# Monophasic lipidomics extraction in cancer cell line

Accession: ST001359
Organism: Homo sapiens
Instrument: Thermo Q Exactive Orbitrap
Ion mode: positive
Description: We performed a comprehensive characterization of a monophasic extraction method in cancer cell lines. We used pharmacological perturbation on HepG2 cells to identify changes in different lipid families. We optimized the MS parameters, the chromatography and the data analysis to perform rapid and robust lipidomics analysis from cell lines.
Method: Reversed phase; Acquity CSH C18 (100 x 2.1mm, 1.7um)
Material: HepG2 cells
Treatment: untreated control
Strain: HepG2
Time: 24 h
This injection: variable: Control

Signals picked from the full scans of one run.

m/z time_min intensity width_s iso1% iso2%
738.7330 14.79 2.4e5 4 - -
391.2844 14.80 4.1e6 10 26 -
694.6503 14.80 2.8e6 5 54 16
1032.8960 14.80 2.7e6 6 86 31
959.8032 14.80 1.7e6 10 71 -
985.8192 14.80 9.7e5 6 66 24
1011.8346 14.80 6.7e5 5 90 -
1050.9419 14.80 5.1e5 5 81 31
846.7556 14.80 4.5e5 37 - -
699.6065 14.80 3.7e5 5 - -
1037.8497 14.80 2.6e5 3 - -
933.7883 14.82 5.5e6 4 60 -
998.9114 14.82 4.3e6 4 72 -
972.8960 14.82 3.5e6 7 62 -
1012.9265 14.82 2.4e6 4 65 -
947.8062 14.82 1.1e6 5 74 22
354.2854 14.82 8.8e5 57 - -
949.7629 14.82 6.9e5 4 68 -
1038.9441 14.82 4.8e5 5 - -
1076.9591 14.82 4.4e5 4 80 -
1015.7330 14.82 2.4e5 4 - -
968.8634 14.83 2.4e6 7 78 45
269.0995 14.83 5.1e5 15 22 -
1053.7478 14.83 3.8e5 3 63 -
366.2643 14.84 2.3e6 5 23 -
720.6659 14.84 1.9e6 4 51 16
914.8906 14.84 1.0e6 6 57 -
301.1411 14.84 7.3e5 4 16 -
380.2796 14.84 6.9e5 5 29 -
857.7575 14.84 6.8e5 5 - -
479.3930 14.84 6.5e5 5 16 -
492.4052 14.84 6.4e5 5 - -
382.8660 14.84 4.3e5 4 - -
262.9070 14.84 4.1e5 4 - -
1001.9928 14.84 3.4e5 4 75 -
265.1435 14.84 3.3e5 13 - -
413.2663 14.84 2.5e5 4 - -
975.9726 14.84 2.4e5 5 68 -
1016.0082 14.84 2.4e5 5 85 -
888.8767 14.85 7.5e5 4 - -
989.9925 14.85 2.7e5 3 88 -
746.6824 14.86 1.1e6 4 51 20
1055.7634 14.86 1.0e6 3 59 -
994.8806 14.86 5.0e5 10 75 -
951.7789 14.87 1.8e6 5 66 29
600.6082 14.87 3.3e5 6 41 -
903.8941 14.87 2.9e5 4 - -
1059.9123 14.87 2.4e5 6 - -
383.3672 14.89 3.8e6 6 31 -
925.7618 14.89 3.5e6 8 61 -
631.5658 14.89 2.0e6 5 41 13
971.8760 14.89 1.1e6 9 - -
904.1410 14.89 6.8e5 5 - -
966.8514 14.89 3.7e5 4 - -
906.5598 14.90 7.5e5 6 - -
947.8825 14.91 3.3e6 8 - -
603.5355 14.91 2.2e6 5 43 -
887.8048 14.91 1.3e6 5 - -
930.9262 14.91 8.7e5 8 72 -
930.9727 14.91 6.6e5 9 63 -
889.8123 14.91 6.1e5 5 - -
1000.8709 14.91 4.7e5 6 94 -
861.7936 14.91 4.6e5 5 - -
577.5197 14.93 4.6e6 4 42 -
579.5357 14.93 4.0e6 4 47 10
921.8643 14.93 2.8e6 11 - -
899.7456 14.93 2.0e6 6 66 29
935.8810 14.93 2.0e6 5 - -
927.7681 14.93 1.1e6 7 33 -
878.1404 14.93 1.0e6 5 - -
905.1377 14.93 9.5e5 6 - -
772.6990 14.93 9.0e5 4 49 -
551.5033 14.93 8.3e5 4 21 -
879.5075 14.93 8.3e5 4 - -
300.1447 14.93 5.2e5 7 - -
760.5840 14.93 3.7e5 25 - -
922.8793 14.94 5.8e6 4 57 23
936.8937 14.94 2.1e6 4 52 -
857.7564 14.94 1.1e6 4 66 -
862.7888 14.94 4.8e5 11 - -
355.2889 14.95 2.6e5 19 - -
1026.9418 14.96 1.8e6 7 77 -
1029.7452 14.96 1.2e6 6 63 21
1003.7301 14.96 9.5e5 5 56 -
798.7130 14.98 3.3e6 4 61 18
1040.9575 14.98 8.2e5 8 72 -
1055.7633 14.98 5.1e5 4 52 -
977.7922 14.98 4.2e5 5 57 26
764.5763 14.98 3.6e5 187 - -
1149.7102 14.98 2.9e5 3 - -
821.7437 14.98 2.4e5 34 - -
961.8195 14.99 1.8e6 6 66 26
1052.9585 14.99 5.3e5 6 66 -
998.9121 14.99 2.8e5 5 81 -
987.8356 15.00 6.9e5 6 69 -
397.3831 15.01 2.7e5 5 36 -
520.5102 15.01 2.5e5 92 - -
897.7896 15.02 3.9e6 8 63 22
916.9045 15.02 6.1e5 6 66 -
1004.0097 15.02 5.1e5 4 70 28
1017.7466 15.02 3.9e5 7 62 26
1018.0240 15.02 3.3e5 4 68 26
824.7289 15.02 2.5e5 4 59 -
1008.8955 15.02 2.5e6 6 77 30
871.7746 15.02 8.1e5 6 70 27
913.7636 15.02 7.0e5 7 58 25
1034.9116 15.04 1.2e6 7 74 33
411.3988 15.04 5.3e5 4 33 -
1013.8503 15.04 3.2e5 6 69 25
923.8046 15.05 4.7e6 6 67 23
949.8205 15.05 1.9e6 5 68 21
939.7785 15.05 8.4e5 5 68 27
862.8245 15.05 7.1e5 4 62 -
1043.7630 15.05 4.5e5 6 67 25
1060.9265 15.05 3.5e5 5 75 39
965.7945 15.05 3.3e5 5 75 30
881.7603 15.05 3.2e5 12 - -
836.8084 15.06 6.5e5 4 57 16
970.8807 15.07 1.4e6 8 80 -
975.8387 15.08 2.5e5 6 75 25
480.8437 15.10 2.7e5 9 - -
622.7846 15.10 2.4e5 9 - -
382.8662 15.11 1.0e6 10 - -
600.8027 15.11 4.1e5 9 - -
502.8255 15.11 3.2e5 10 - -
996.8968 15.12 3.8e5 8 80 -
696.6666 15.13 2.2e6 4 58 15
701.6219 15.13 5.4e5 4 39 13
1047.9844 15.13 4.8e5 4 89 34
916.9072 15.13 3.1e5 4 58 -
722.6821 15.15 7.5e5 4 59 14
269.1002 15.15 4.9e5 183 20 -
670.6507 15.16 6.9e5 3 45 14
386.3784 15.16 5.0e5 4 35 -
963.8348 15.17 6.0e6 5 65 25
1028.9583 15.17 4.8e6 5 73 29
1083.7932 15.17 5.3e5 5 72 26
753.6524 15.17 2.4e5 3 63 -
748.6971 15.18 2.6e6 4 51 16
1042.9741 15.18 2.2e6 5 65 27
979.8083 15.18 7.9e5 6 71 29
1016.9580 15.19 4.2e6 5 73 27
953.7937 15.19 1.5e6 6 67 30
1057.7780 15.19 8.6e5 5 75 24
989.8517 15.19 7.7e5 8 72 23
1054.9729 15.19 6.0e5 7 76 -
1177.7392 15.19 3.4e5 5 57 22
1068.9871 15.19 2.9e5 7 72 -
633.5824 15.19 2.8e5 4 56 -
605.5510 15.20 3.5e5 5 37 -
990.9421 15.21 3.3e6 5 75 25
948.8924 15.21 1.5e6 11 64 -
774.7125 15.21 6.3e5 4 57 19
607.5670 15.21 2.5e5 4 42 -
950.9101 15.22 2.1e6 4 58 22
885.7897 15.22 1.9e6 4 64 20
927.7787 15.22 1.3e6 4 60 29
1010.9114 15.22 1.2e6 6 82 37
964.9256 15.22 8.7e5 4 64 23
1031.7625 15.22 8.1e5 4 66 23
1151.7235 15.22 3.0e5 4 67 21
901.7638 15.22 2.8e5 4 78 21
923.8811 15.23 2.4e5 7 30 -
800.7292 15.24 7.3e5 5 60 21
1036.9277 15.27 2.8e5 9 80 35
920.8671 15.28 2.0e6 8 64 23
383.3679 15.28 3.2e5 5 34 -
894.8517 15.29 7.5e5 6 59 20
826.7458 15.29 4.7e5 4 61 22
972.8978 15.30 3.1e6 4 69 -
977.8532 15.30 7.9e5 4 66 24
946.8823 15.31 4.2e6 6 68 -
951.8375 15.31 1.0e6 5 72 24
925.8223 15.33 5.2e5 7 74 28
998.9136 15.33 2.8e5 7 88 -
864.8414 15.35 3.1e5 4 60 18
991.8679 15.43 2.8e6 4 68 26
1056.9912 15.43 2.3e6 4 75 28
1071.0067 15.43 1.1e6 4 77 30
1007.8418 15.43 5.3e5 5 75 32
1028.9608 15.43 4.1e5 5 72 -
1017.8836 15.43 2.7e5 6 69 31
1111.8277 15.43 2.4e5 4 71 30
965.8526 15.44 3.9e6 4 69 24
1030.9753 15.44 3.6e6 4 70 29
1044.9909 15.44 1.7e6 4 70 28
1012.9281 15.44 1.5e6 5 86 48
981.8264 15.44 7.2e5 5 68 31
1002.9440 15.44 6.0e5 4 63 -
1085.8113 15.44 3.7e5 4 65 25
424.3644 15.44 2.5e5 191 - -
750.7137 15.44 4.0e5 3 55 -
369.3521 15.45 3.2e6 4 30 4
750.5605 15.45 5.3e5 189 52 -
724.6979 15.45 3.4e5 3 48 17
939.8375 15.46 1.7e6 4 63 21
1004.9594 15.46 1.6e6 4 71 26
1018.9749 15.46 7.3e5 4 73 29
955.8113 15.46 2.8e5 4 68 27
908.8666 15.47 1.5e6 4 63 22
